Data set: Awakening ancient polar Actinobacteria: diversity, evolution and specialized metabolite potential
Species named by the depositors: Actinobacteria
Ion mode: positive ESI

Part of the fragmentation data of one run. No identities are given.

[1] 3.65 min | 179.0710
strong (>25%) | 156.054 / 165.060
medium (5-25%) | 136.076 / 158.997 / 177.007
weak (<5%) | 57.070 / 89.887 / 113.096 / 150.092 / 152.986 / 155.019 / 173.030 / 173.150

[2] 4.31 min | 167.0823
strong (>25%) | 84.960 / 125.986 / 143.997
medium (5-25%) | 102.970 / 121.065 / 162.007 / 167.082
weak (<5%) | 89.885 / 130.067 / 138.092

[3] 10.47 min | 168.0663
strong (>25%) | 84.960 / 125.987 / 143.997
medium (5-25%) | 102.971 / 162.008 / 168.066

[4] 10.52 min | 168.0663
strong (>25%) | 84.960 / 125.987 / 143.997 / 168.066
medium (5-25%) | 102.971 / 162.008
weak (<5%) | 89.886

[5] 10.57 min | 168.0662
strong (>25%) | 84.960 / 125.987 / 143.997 / 168.066
medium (5-25%) | 102.971 / 162.008
weak (<5%) | 145.001

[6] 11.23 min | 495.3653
strong (>25%) | 238.181 / 256.191 / 338.270 / 356.280
medium (5-25%) | 154.069 / 202.192 / 202.243 / 216.160 / 257.118 / 284.066 / 320.259 / 329.769 / 374.291 / 389.757 / 389.793 / 435.758 / 448.111 / 448.259 / 472.714
weak (<5%) | 243.936 / 286.753 / 485.013

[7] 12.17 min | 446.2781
strong (>25%) | 136.062
medium (5-25%) | 114.875 / 127.891 / 137.066 / 202.239 / 228.751 / 238.734 / 252.213 / 256.722 / 257.006 / 257.094 / 257.111 / 257.164 / 275.201 / 284.067 / 325.250 / 329.219 / 335.203 / 379.155 / 389.831 / 420.809 / 426.275

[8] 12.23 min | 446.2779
strong (>25%) | 136.062
medium (5-25%) | 173.168 / 199.158 / 199.198 / 202.239 / 203.918 / 224.795 / 252.059 / 256.951 / 257.227 / 275.201 / 284.067 / 287.223 / 299.844 / 318.812 / 325.250 / 329.220 / 382.939 / 389.801 / 389.827 / 418.702 / 423.010

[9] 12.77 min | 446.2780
strong (>25%) | 136.063
medium (5-25%) | 275.202 / 284.066 / 293.212 / 389.801
weak (<5%) | 133.087 / 136.166 / 137.066 / 157.020 / 199.155 / 202.243 / 257.111 / 257.118 / 257.175 / 257.190 / 329.255 / 330.867 / 365.823 / 373.758 / 389.252 / 389.758

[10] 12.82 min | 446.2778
strong (>25%) | 136.062
medium (5-25%) | 275.201 / 284.067 / 293.213 / 389.800
weak (<5%) | 133.895 / 163.943 / 177.045 / 195.959 / 199.176 / 202.245 / 235.176 / 257.113 / 257.149 / 257.159 / 257.175 / 257.224 / 329.248 / 336.054 / 389.886 / 396.354 / 418.729

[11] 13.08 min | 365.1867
strong (>25%) | 268.134
medium (5-25%) | 269.138
weak (<5%) | 202.241 / 257.200 / 284.066

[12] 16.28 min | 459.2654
strong (>25%) | 232.113
medium (5-25%) | 202.249 / 233.116 / 284.067 / 389.808 / 413.261 / 448.215
weak (<5%) | 125.919 / 162.857 / 174.028 / 205.136 / 236.954 / 257.063 / 257.141 / 257.270 / 286.763 / 320.808 / 371.659 / 389.782 / 389.830 / 418.715 / 451.869

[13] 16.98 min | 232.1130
strong (>25%) | 232.113
medium (5-25%) | 70.015 / 78.994 / 81.883 / 83.930 / 101.122 / 136.116 / 143.889 / 165.166 / 165.994 / 181.179 / 188.949 / 195.026 / 199.183 / 202.248
weak (<5%) | 85.988

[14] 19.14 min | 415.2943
strong (>25%) | 251.138
medium (5-25%) | 147.882 / 161.971 / 173.170 / 190.209 / 190.919 / 199.218 / 202.251 / 250.006 / 282.969 / 284.067 / 329.317 / 363.045 / 373.460 / 389.801 / 389.839 / 389.913 / 407.064

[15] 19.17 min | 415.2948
strong (>25%) | 251.138
medium (5-25%) | 173.168 / 175.107 / 193.086 / 202.252 / 227.188 / 231.134 / 235.038 / 244.952 / 245.073 / 252.140 / 257.208 / 257.237 / 257.258 / 272.324 / 284.067 / 306.718 / 316.281 / 329.322 / 335.172 / 389.772 / 389.799

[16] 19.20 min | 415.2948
strong (>25%) | 251.138
medium (5-25%) | 117.154 / 162.109 / 178.030 / 193.096 / 199.218 / 202.153 / 202.253 / 224.808 / 228.740 / 240.271 / 241.865 / 250.007 / 252.137 / 257.194 / 257.208 / 257.235 / 284.067 / 287.296 / 375.372 / 389.802 / 389.818

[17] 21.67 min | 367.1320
strong (>25%) | 247.074
medium (5-25%) | 248.077 / 284.067
weak (<5%) | 106.905 / 120.074 / 124.004 / 130.996 / 139.070 / 172.901 / 173.171 / 202.253 / 204.825 / 214.122 / 222.978 / 228.734 / 257.098 / 257.223 / 285.208 / 303.218 / 325.678 / 329.307 / 335.191

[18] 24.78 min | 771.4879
strong (>25%) | 284.067 / 685.378
medium (5-25%) | 202.252 / 252.151 / 257.118 / 257.236 / 329.342 / 373.459 / 389.807 / 403.365 / 405.846 / 418.689 / 448.272 / 460.314 / 472.660 / 507.281 / 596.616 / 599.231 / 628.584 / 645.348 / 645.504 / 686.379

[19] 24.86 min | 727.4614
strong (>25%) | 641.351 / 642.355
medium (5-25%) | 202.201 / 202.252 / 236.211 / 250.020 / 257.105 / 257.230 / 284.067 / 300.205 / 329.306 / 389.821 / 418.714 / 448.227 / 463.251 / 472.690 / 537.817 / 601.320 / 645.438 / 655.370 / 661.822 / 716.048

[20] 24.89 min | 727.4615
strong (>25%) | 641.352 / 642.356
medium (5-25%) | 199.201 / 202.201 / 202.251 / 228.760 / 252.115 / 257.166 / 257.223 / 284.066 / 287.148 / 329.291 / 338.889 / 375.201 / 389.812 / 404.177 / 463.253 / 472.710 / 479.246 / 601.317 / 645.412 / 719.836

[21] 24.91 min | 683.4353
strong (>25%) | 597.325 / 598.328
medium (5-25%) | 202.251 / 235.083 / 257.169 / 257.224 / 264.825 / 283.329 / 284.067 / 366.731 / 389.789 / 389.841 / 395.976 / 417.182 / 418.745 / 419.225 / 448.066 / 448.218 / 472.730 / 537.859 / 633.328 / 645.435

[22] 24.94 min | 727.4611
strong (>25%) | 641.352 / 642.354
medium (5-25%) | 202.250 / 252.051 / 252.110 / 257.199 / 257.215 / 284.066 / 297.139 / 300.295 / 375.199 / 389.787 / 389.827 / 418.726 / 448.200 / 463.251 / 471.829 / 479.247 / 546.252 / 601.322 / 645.405 / 686.155

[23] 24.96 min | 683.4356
strong (>25%) | 597.325 / 598.329
medium (5-25%) | 202.250 / 257.123 / 257.135 / 284.067 / 329.282 / 331.174 / 389.818 / 389.843 / 419.225 / 448.193 / 472.684 / 547.556 / 557.296 / 601.260 / 645.393
weak (<5%) | 199.192 / 257.213 / 397.162 / 475.261 / 680.453

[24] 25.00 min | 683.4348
strong (>25%) | 597.325 / 598.329
medium (5-25%) | 199.197 / 202.247 / 252.107 / 284.067 / 287.145 / 329.286 / 331.173 / 373.457 / 389.789 / 389.814 / 419.227 / 435.221 / 448.189 / 557.293 / 611.345 / 645.399
weak (<5%) | 257.156 / 389.738 / 500.808 / 633.294

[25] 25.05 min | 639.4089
strong (>25%) | 553.299
medium (5-25%) | 202.250 / 252.125 / 257.165 / 284.066 / 287.147 / 329.305 / 373.457 / 375.200 / 376.200 / 389.786 / 448.223 / 472.657 / 513.268 / 554.303 / 586.234 / 604.616
weak (<5%) | 257.082 / 335.887 / 389.809 / 538.596 / 567.798

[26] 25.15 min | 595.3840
strong (>25%) | 284.067 / 469.241 / 509.273 / 510.275
medium (5-25%) | 173.154 / 202.253 / 252.113 / 257.094 / 257.171 / 257.186 / 257.194 / 257.277 / 329.291 / 331.175 / 335.216 / 389.783 / 418.736 / 448.200 / 472.711 / 523.289 / 537.838 / 559.841

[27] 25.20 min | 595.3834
strong (>25%) | 509.273
medium (5-25%) | 173.151 / 173.988 / 202.252 / 243.120 / 257.167 / 257.208 / 284.067 / 288.868 / 329.312 / 331.174 / 389.812 / 448.226 / 469.241 / 470.243 / 510.277 / 523.289 / 537.823 / 557.902 / 583.712 / 586.149 / 593.772

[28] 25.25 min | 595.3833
strong (>25%) | 469.242 / 509.273
medium (5-25%) | 162.971 / 173.160 / 199.217 / 202.252 / 243.122 / 257.107 / 257.169 / 257.239 / 284.068 / 287.147 / 329.314 / 331.175 / 347.171 / 389.821 / 448.231 / 456.531 / 470.245 / 510.277 / 523.287 / 567.591

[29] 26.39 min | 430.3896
strong (>25%) | 311.295
medium (5-25%) | 202.259 / 284.068 / 312.299 / 389.821
weak (<5%) | 109.058 / 173.165 / 199.214 / 257.116 / 257.141 / 257.169 / 309.907 / 329.318 / 351.684 / 418.730

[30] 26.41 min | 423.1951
strong (>25%) | 275.105 / 303.137
medium (5-25%) | 166.010 / 173.158 / 188.812 / 199.220 / 202.260 / 229.003 / 252.139 / 257.113 / 257.126 / 257.178 / 257.847 / 267.031 / 276.108 / 284.067 / 284.162 / 304.140 / 329.326 / 389.811 / 418.756
weak (<5%) | 338.696

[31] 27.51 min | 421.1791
strong (>25%) | 133.065 / 277.159
medium (5-25%) | 134.068 / 149.995 / 173.169 / 219.996 / 234.889 / 239.290 / 255.123 / 257.082 / 257.187 / 258.730 / 277.973 / 278.162 / 284.067 / 294.925 / 299.141 / 329.320 / 332.680 / 366.190 / 389.803 / 418.684

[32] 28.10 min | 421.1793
strong (>25%) | 277.159 / 299.142
medium (5-25%) | 145.811 / 173.171 / 178.995 / 219.199 / 239.150 / 245.265 / 256.740 / 256.943 / 257.071 / 257.098 / 257.207 / 257.269 / 284.067 / 287.947 / 300.145 / 317.152 / 329.262 / 352.939 / 389.836 / 418.690

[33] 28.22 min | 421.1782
strong (>25%) | 277.160 / 299.142
medium (5-25%) | 186.190 / 189.847 / 233.854 / 239.012 / 239.150 / 257.070 / 257.123 / 257.138 / 257.171 / 278.162 / 282.071 / 284.067 / 300.146 / 317.153 / 327.264 / 329.305 / 335.199 / 389.768 / 389.795 / 418.711

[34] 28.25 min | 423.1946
strong (>25%) | 133.065 / 279.175 / 300.145 / 301.157
medium (5-25%) | 173.171 / 177.142 / 194.074 / 229.883 / 257.128 / 257.151 / 257.170 / 280.178 / 284.067 / 299.144 / 304.850 / 329.313 / 335.191 / 348.937 / 389.816 / 405.926 / 418.699 / 418.954

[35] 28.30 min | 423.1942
strong (>25%) | 133.065 / 279.175
medium (5-25%) | 280.179 / 284.067 / 301.157 / 319.168 / 389.822
weak (<5%) | 173.172 / 199.223 / 252.140 / 257.064 / 257.136 / 257.864 / 271.827 / 282.724 / 288.333 / 293.339 / 302.159 / 310.920 / 329.325 / 380.149 / 420.307

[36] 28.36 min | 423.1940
strong (>25%) | 133.065 / 279.175
medium (5-25%) | 280.178 / 284.066 / 301.157
weak (<5%) | 134.069 / 257.220 / 302.160 / 319.168 / 389.820 / 418.709

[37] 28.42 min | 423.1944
strong (>25%) | 133.065 / 279.175
medium (5-25%) | 280.179 / 284.067 / 301.157 / 365.196
weak (<5%) | 173.172 / 199.193 / 224.238 / 252.107 / 257.126 / 302.160 / 319.168 / 329.277 / 355.761 / 358.282 / 389.757 / 389.803

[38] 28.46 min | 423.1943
strong (>25%) | 133.065 / 279.175
medium (5-25%) | 280.179 / 284.067 / 301.158 / 365.195 / 389.798
weak (<5%) | 134.069 / 173.170 / 199.192 / 252.102 / 256.982 / 257.092 / 257.113 / 257.133 / 319.168 / 319.762 / 329.275 / 332.787 / 369.709 / 389.817 / 418.733

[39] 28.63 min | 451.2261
strong (>25%) | 303.137 / 304.140
medium (5-25%) | 284.067 / 305.142 / 331.168 / 389.784 / 448.144
weak (<5%) | 116.057 / 122.141 / 133.063 / 162.021 / 173.168 / 233.040 / 252.080 / 257.075 / 257.138 / 292.101 / 295.910 / 335.221 / 390.918 / 404.907 / 435.424

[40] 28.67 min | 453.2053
strong (>25%) | 303.137 / 304.140
medium (5-25%) | 173.167 / 199.178 / 257.179 / 257.221 / 284.066 / 305.143 / 331.168 / 389.793 / 389.816 / 448.147
weak (<5%) | 185.843 / 257.160 / 325.881 / 335.249 / 348.016 / 389.754 / 391.865

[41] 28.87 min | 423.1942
strong (>25%) | 279.175 / 301.157
medium (5-25%) | 302.160 / 319.168
weak (<5%) | 173.097 / 257.178 / 280.179 / 284.067 / 342.184 / 389.812

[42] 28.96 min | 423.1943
strong (>25%) | 279.175 / 301.157
medium (5-25%) | 302.161 / 319.168
weak (<5%) | 173.096 / 173.172 / 280.178 / 284.067

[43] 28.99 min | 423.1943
strong (>25%) | 279.175 / 301.157
medium (5-25%) | 280.179 / 284.067 / 302.160 / 319.168 / 365.194
weak (<5%) | 173.096 / 199.177 / 257.127 / 257.169 / 329.250 / 389.816 / 418.709

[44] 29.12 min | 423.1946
strong (>25%) | 279.175 / 301.157
medium (5-25%) | 284.066 / 302.160 / 319.168 / 365.195 / 389.796
weak (<5%) | 175.206 / 199.184 / 257.008 / 257.036 / 280.178 / 320.170 / 329.263 / 342.184

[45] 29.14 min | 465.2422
strong (>25%) | 317.152
medium (5-25%) | 135.081 / 173.170 / 241.874 / 252.102 / 256.989 / 257.091 / 257.114 / 257.128 / 272.197 / 284.067 / 318.156 / 329.278 / 373.456 / 389.764 / 389.800 / 389.835 / 389.943 / 400.001 / 402.084 / 411.486 / 448.186

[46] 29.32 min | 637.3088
strong (>25%) | 581.244
medium (5-25%) | 173.166 / 202.215 / 216.785 / 237.131 / 252.101 / 257.075 / 257.191 / 281.764 / 284.067 / 293.050 / 309.233 / 321.108 / 329.276 / 389.791 / 418.716 / 459.201 / 472.377 / 472.692 / 525.182 / 582.248 / 600.183

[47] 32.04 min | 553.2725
strong (>25%) | 431.235
medium (5-25%) | 173.169 / 202.225 / 204.171 / 257.007 / 257.177 / 257.217 / 284.066 / 296.368 / 320.872 / 328.986 / 335.222 / 337.179 / 389.801 / 389.833 / 418.741 / 432.240 / 448.176 / 472.725
weak (<5%) | 166.030 / 501.410 / 508.150

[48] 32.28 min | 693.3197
strong (>25%) | 309.111 / 407.200
medium (5-25%) | 257.142 / 257.161 / 257.227 / 284.067 / 335.216 / 389.835 / 408.203 / 448.097 / 571.283 / 571.414 / 572.423
weak (<5%) | 256.995 / 304.844 / 357.817 / 389.208 / 524.256 / 538.747 / 547.313 / 645.247 / 675.220

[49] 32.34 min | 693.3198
strong (>25%) | 309.111 / 407.199
medium (5-25%) | 199.158 / 257.151 / 284.067 / 310.116 / 329.218 / 389.794 / 408.202 / 418.743 / 419.005 / 448.102 / 571.284 / 572.421 / 617.426 / 645.270
weak (<5%) | 318.912 / 404.046 / 445.867 / 567.349 / 645.219 / 649.751

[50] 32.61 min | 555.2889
strong (>25%) | 433.251 / 434.254
medium (5-25%) | 284.067 / 389.806
weak (<5%) | 204.169 / 228.754 / 257.092 / 257.175 / 260.804 / 263.182 / 389.851 / 404.177 / 418.721 / 432.238 / 436.341 / 448.066 / 472.697 / 473.923 / 501.730 / 526.728 / 527.902 / 531.505

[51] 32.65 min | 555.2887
strong (>25%) | 433.251 / 434.254
medium (5-25%) | 284.066 / 389.789 / 389.803 / 448.097 / 472.690
weak (<5%) | 207.055 / 207.122 / 250.021 / 252.056 / 257.141 / 263.181 / 274.252 / 329.217 / 335.205 / 338.096 / 350.757 / 389.767 / 414.087 / 425.460 / 495.021

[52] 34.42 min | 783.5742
strong (>25%) | 393.297
medium (5-25%) | 284.066 / 413.266
weak (<5%) | 257.210 / 329.252 / 389.820 / 389.835 / 418.737 / 448.147 / 645.329

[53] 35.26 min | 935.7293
strong (>25%) | 639.496 / 640.499 / 653.476
medium (5-25%) | 257.122 / 284.067 / 333.204 / 389.856 / 645.417 / 651.461 / 654.479
weak (<5%) | 252.113 / 257.084 / 329.293 / 369.158 / 380.659 / 418.711 / 448.204 / 537.804 / 655.493 / 696.789 / 717.897 / 828.180

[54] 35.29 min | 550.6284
strong (>25%) | 298.347
medium (5-25%) | 257.216 / 284.066 / 299.351 / 389.851 / 448.224
weak (<5%) | 173.152 / 184.827 / 199.212 / 199.249 / 252.126 / 257.063 / 257.115 / 257.174 / 272.264 / 395.171 / 415.244 / 418.694 / 418.709 / 433.396 / 448.476 / 538.968

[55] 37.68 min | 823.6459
strong (>25%) | 284.067 / 541.387
medium (5-25%) | 228.753 / 245.733 / 257.063 / 257.149 / 257.193 / 257.209 / 257.229 / 329.238 / 336.813 / 389.817 / 389.847 / 412.049 / 441.021 / 448.128 / 472.696 / 542.392 / 555.179 / 625.521 / 645.305 / 809.218

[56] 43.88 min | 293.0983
strong (>25%) | 132.066 / 160.061
medium (5-25%) | 89.904 / 161.064 / 247.093 / 252.054 / 257.228 / 284.065
weak (<5%) | 70.020 / 89.930 / 91.887 / 104.113 / 110.915 / 125.914 / 147.917 / 175.909 / 199.155 / 213.031 / 244.211 / 257.130 / 261.987
